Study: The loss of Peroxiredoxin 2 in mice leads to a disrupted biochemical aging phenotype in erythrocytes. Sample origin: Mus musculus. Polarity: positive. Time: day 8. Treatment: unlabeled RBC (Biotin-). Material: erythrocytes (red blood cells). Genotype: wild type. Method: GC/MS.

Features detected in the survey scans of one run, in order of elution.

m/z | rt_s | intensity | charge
328.9 | 890 | 7.4e4 | 1
121.0 | 890 | 6.5e4 | -
329.3 | 891 | 7.8e4 | -
81.1 | 891 | 7.0e4 | -
192.1 | 891 | 1.1e5 | -
249.1 | 891 | 9.4e4 | -
299.1 | 891 | 7.8e4 | -
265.1 | 891 | 1.3e5 | -
313.1 | 891 | 5.9e4 | -
206.3 | 892 | 2.4e5 | -
146.0 | 892 | 6.0e4 | -
401.1 | 892 | 9.6e4 | -
194.2 | 892 | 8.2e4 | -
340.3 | 892 | 1.3e5 | -
342.2 | 892 | 1.2e5 | -
135.1 | 892 | 1.2e5 | -
431.2 | 892 | 9.5e4 | -
190.3 | 892 | 7.6e4 | -
339.3 | 892 | 6.9e4 | -
131.1 | 892 | 9.4e4 | -
196.7 | 893 | 6.0e4 | -
219.1 | 893 | 6.7e4 | -
87.2 | 893 | 6.5e4 | -
205.2 | 893 | 1.4e5 | -
204.9 | 894 | 1.4e5 | -
163.0 | 894 | 6.2e4 | -
202.7 | 894 | 6.1e4 | -
429.4 | 894 | 1.2e5 | -
268.0 | 894 | 6.2e4 | -
128.9 | 894 | 6.0e4 | -
280.1 | 894 | 1.1e5 | -
356.2 | 895 | 8.4e4 | -
191.9 | 895 | 7.3e4 | -
328.0 | 895 | 8.0e4 | -
133.5 | 895 | 1.0e5 | -
93.1 | 896 | 1.0e5 | -
95.1 | 896 | 6.8e4 | -
81.0 | 896 | 6.2e4 | -
87.1 | 896 | 6.4e4 | -
279.1 | 896 | 6.4e4 | -
252.1 | 896 | 5.8e4 | -
356.1 | 897 | 9.7e4 | -
266.4 | 897 | 7.5e4 | -
268.1 | 897 | 6.1e4 | -
280.3 | 897 | 1.2e5 | -
249.1 | 897 | 9.5e4 | -
264.8 | 897 | 7.5e4 | -
194.7 | 897 | 6.1e4 | -
326.8 | 898 | 1.0e5 | -
204.7 | 898 | 7.9e4 | -
278.8 | 898 | 5.9e4 | -
430.2 | 898 | 8.5e4 | -
95.3 | 898 | 6.6e4 | -
284.2 | 898 | 5.9e4 | -
354.5 | 898 | 6.0e4 | -
72.2 | 899 | 2.1e5 | -
134.1 | 899 | 8.8e4 | -
103.0 | 899 | 9.3e4 | -
128.9 | 899 | 1.6e5 | -
146.4 | 899 | 1.1e5 | -
204.3 | 899 | 8.0e4 | -
382.4 | 899 | 7.0e4 | -
206.4 | 900 | 2.5e5 | -
129.2 | 900 | 1.8e5 | -
95.0 | 900 | 1.1e5 | -
356.2 | 900 | 8.0e4 | -
57.1 | 900 | 7.8e4 | -
205.7 | 900 | 2.0e5 | -
176.7 | 900 | 8.7e4 | -
203.3 | 900 | 7.9e4 | -
279.0 | 900 | 6.8e4 | -
344.7 | 900 | 6.3e4 | -
399.2 | 900 | 7.8e4 | -
188.8 | 900 | 7.6e4 | -
149.0 | 900 | 7.4e4 | -
69.2 | 900 | 7.0e4 | -
324.7 | 901 | 9.7e4 | -
357.0 | 901 | 6.4e4 | 1
313.4 | 901 | 5.9e4 | -
192.2 | 901 | 1.2e5 | -
97.1 | 901 | 7.9e4 | -
145.9 | 901 | 6.5e4 | -
134.5 | 901 | 6.4e4 | -
251.1 | 901 | 9.2e4 | -
266.2 | 902 | 8.0e4 | -
204.0 | 902 | 6.8e4 | -
299.1 | 902 | 6.5e4 | -
401.2 | 902 | 6.0e4 | -
339.6 | 902 | 6.3e4 | -
206.0 | 902 | 2.1e5 | -
165.1 | 902 | 7.0e4 | -
124.9 | 902 | 6.1e4 | -
340.2 | 903 | 1.1e5 | -
179.1 | 903 | 6.0e4 | -
354.7 | 903 | 9.6e4 | -
194.2 | 903 | 6.8e4 | -
221.1 | 903 | 1.7e5 | -
177.0 | 903 | 1.0e5 | -
115.0 | 903 | 6.2e4 | -
76.2 | 903 | 6.0e4 | -
